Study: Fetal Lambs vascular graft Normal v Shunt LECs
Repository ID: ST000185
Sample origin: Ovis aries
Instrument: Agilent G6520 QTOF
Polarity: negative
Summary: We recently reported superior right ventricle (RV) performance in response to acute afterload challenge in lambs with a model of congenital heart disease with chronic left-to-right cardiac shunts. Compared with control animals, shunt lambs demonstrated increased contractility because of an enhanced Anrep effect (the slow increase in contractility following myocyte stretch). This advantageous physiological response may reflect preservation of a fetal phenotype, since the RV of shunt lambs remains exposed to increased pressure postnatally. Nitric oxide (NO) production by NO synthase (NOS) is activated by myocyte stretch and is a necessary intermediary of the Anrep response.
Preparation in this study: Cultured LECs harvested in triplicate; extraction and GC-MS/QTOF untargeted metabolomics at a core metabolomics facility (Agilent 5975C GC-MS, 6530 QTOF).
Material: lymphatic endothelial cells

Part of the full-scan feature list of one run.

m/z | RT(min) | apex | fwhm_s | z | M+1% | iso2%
247.984 | 13.43 | 1.8e3 | 132 | - | - | -
479.011 | 13.43 | 1.4e3 | 6 | - | - | -
1089.634 | 13.44 | 2.2e3 | 37 | 1 | 36 | -
1056.650 | 13.44 | 1.9e3 | 38 | - | - | -
412.829 | 13.44 | 1.5e3 | 30 | - | - | -
1162.612 | 13.44 | 1.3e3 | 35 | - | - | -
482.870 | 13.46 | 4.4e3 | 70 | - | - | -
458.908 | 13.46 | 4.4e3 | 62 | - | - | -
1116.639 | 13.46 | 2.9e3 | 59 | - | - | -
386.859 | 13.46 | 2.3e3 | 48 | - | - | -
908.750 | 13.46 | 2.2e3 | 7 | - | - | -
668.765 | 13.46 | 2.2e3 | 66 | - | - | -
897.702 | 13.48 | 3.2e3 | 36 | - | - | -
368.884 | 13.48 | 2.3e3 | 54 | - | - | -
526.828 | 13.48 | 2.0e3 | 21 | - | - | -
981.738 | 13.48 | 1.7e3 | 11 | - | - | -
218.986 | 13.48 | 1.6e3 | 27 | - | - | -
556.941 | 13.48 | 1.5e3 | 25 | - | - | -
330.996 | 13.48 | 1.5e3 | 11 | - | - | -
428.851 | 13.48 | 1.5e3 | 43 | - | - | -
456.836 | 13.49 | 3.9e3 | 95 | - | - | -
420.930 | 13.49 | 2.3e3 | 16 | - | - | -
375.872 | 13.51 | 2.2e3 | 51 | - | - | -
353.876 | 13.51 | 1.5e3 | 21 | - | - | -
613.296 | 13.51 | 1.5e3 | 47 | - | - | -
179.013 | 13.51 | 1.5e3 | 8 | - | - | -
414.814 | 13.51 | 1.4e3 | 39 | - | - | -
983.669 | 13.53 | 3.3e3 | 34 | - | - | -
235.006 | 13.53 | 3.2e3 | 20 | - | - | -
950.686 | 13.53 | 2.7e3 | 33 | - | - | -
254.902 | 13.53 | 2.2e3 | 11 | - | - | -
350.874 | 13.53 | 1.7e3 | 14 | - | - | -
895.363 | 13.53 | 1.3e3 | 23 | - | - | -
1076.651 | 13.53 | 1.3e3 | 26 | - | - | -
791.739 | 13.54 | 4.7e3 | 32 | - | - | -
221.016 | 13.54 | 4.7e3 | 13 | - | - | -
207.007 | 13.54 | 3.1e3 | 74 | - | - | -
719.763 | 13.54 | 1.8e3 | 57 | - | - | -
522.859 | 13.54 | 1.7e3 | 20 | - | - | -
401.368 | 13.54 | 1.6e3 | 75 | - | - | -
1109.627 | 13.54 | 1.6e3 | 39 | - | - | -
789.401 | 13.54 | 1.4e3 | 41 | - | - | -
767.413 | 13.54 | 1.3e3 | 28 | - | - | -
540.819 | 13.56 | 3.8e3 | 69 | - | - | -
362.891 | 13.56 | 3.3e3 | 71 | - | - | -
984.691 | 13.56 | 2.0e3 | 32 | - | - | -
908.734 | 13.56 | 1.8e3 | 14 | - | - | -
322.890 | 13.56 | 1.4e3 | 42 | - | - | -
754.078 | 13.56 | 1.4e3 | 26 | - | - | -
683.433 | 13.56 | 1.4e3 | 23 | - | - | -
267.092 | 13.58 | 2.2e3 | 7 | - | - | -
468.855 | 13.58 | 1.7e3 | 8 | - | - | -
280.898 | 13.58 | 1.6e3 | 27 | - | - | -
877.707 | 13.59 | 3.4e3 | 36 | - | - | -
190.953 | 13.59 | 2.6e3 | 23 | - | - | -
719.262 | 13.59 | 1.5e3 | 29 | - | - | -
666.279 | 13.59 | 1.4e3 | 35 | - | - | -
844.720 | 13.61 | 3.9e3 | 34 | - | - | -
526.831 | 13.61 | 1.9e3 | 21 | - | - | -
402.878 | 13.63 | 3.9e3 | 48 | - | - | -
198.965 | 13.63 | 2.9e3 | 83 | - | - | -
386.856 | 13.64 | 2.0e3 | 12 | - | - | -
580.311 | 13.64 | 1.4e3 | 9 | 2 | 76 | -
453.848 | 13.66 | 2.3e3 | 38 | - | - | -
560.315 | 13.66 | 1.5e3 | 34 | - | - | -
354.961 | 13.66 | 1.5e3 | 11 | - | - | -
706.994 | 13.66 | 1.4e3 | 31 | - | - | -
693.763 | 13.66 | 1.3e3 | 19 | - | - | -
164.979 | 13.68 | 3.5e3 | 105 | - | - | -
190.951 | 13.68 | 2.5e3 | 17 | - | - | -
956.974 | 13.68 | 2.4e3 | 597 | - | - | -
840.713 | 13.68 | 1.6e3 | 21 | - | - | -
348.386 | 13.68 | 1.5e3 | 42 | - | - | -
178.977 | 13.68 | 1.4e3 | 13 | - | - | -
256.236 | 13.68 | 1.4e3 | 46 | - | - | -
120.038 | 13.69 | 1.8e3 | 186 | - | - | -
192.996 | 13.71 | 2.3e3 | 24 | - | - | -
249.013 | 13.73 | 2.2e3 | 16 | - | - | -
212.936 | 13.73 | 1.5e3 | 9 | - | - | -
242.957 | 13.74 | 3.9e3 | 90 | - | - | -
348.907 | 13.76 | 1.9e3 | 64 | - | - | -
116.962 | 13.78 | 3.4e3 | 177 | - | - | -
454.874 | 13.78 | 2.4e3 | 72 | - | - | -
268.924 | 13.78 | 2.0e3 | 74 | - | - | -
946.665 | 13.78 | 1.3e3 | 68 | - | - | -
580.297 | 13.79 | 1.4e3 | 12 | - | - | -
263.034 | 13.81 | 2.2e3 | 57 | - | - | -
401.869 | 13.83 | 3.6e3 | 63 | - | - | -
507.831 | 13.84 | 1.6e3 | 13 | - | - | -
256.922 | 13.88 | 2.1e3 | 5 | - | - | -
408.855 | 13.88 | 1.5e3 | 21 | - | - | -
295.906 | 13.89 | 2.5e3 | 84 | - | - | -
352.861 | 13.93 | 1.4e3 | 34 | - | - | -
189.943 | 13.98 | 2.6e3 | 78 | - | - | -
172.830 | 13.98 | 2.3e3 | 198 | - | - | -
232.967 | 13.98 | 1.5e3 | 21 | - | - | -
156.955 | 13.99 | 1.7e3 | 73 | - | - | -
246.899 | 14.03 | 1.4e3 | 56 | - | - | -
98.952 | 14.06 | 1.6e3 | 93 | - | - | -
685.778 | 14.08 | 1.7e3 | 7 | - | - | -
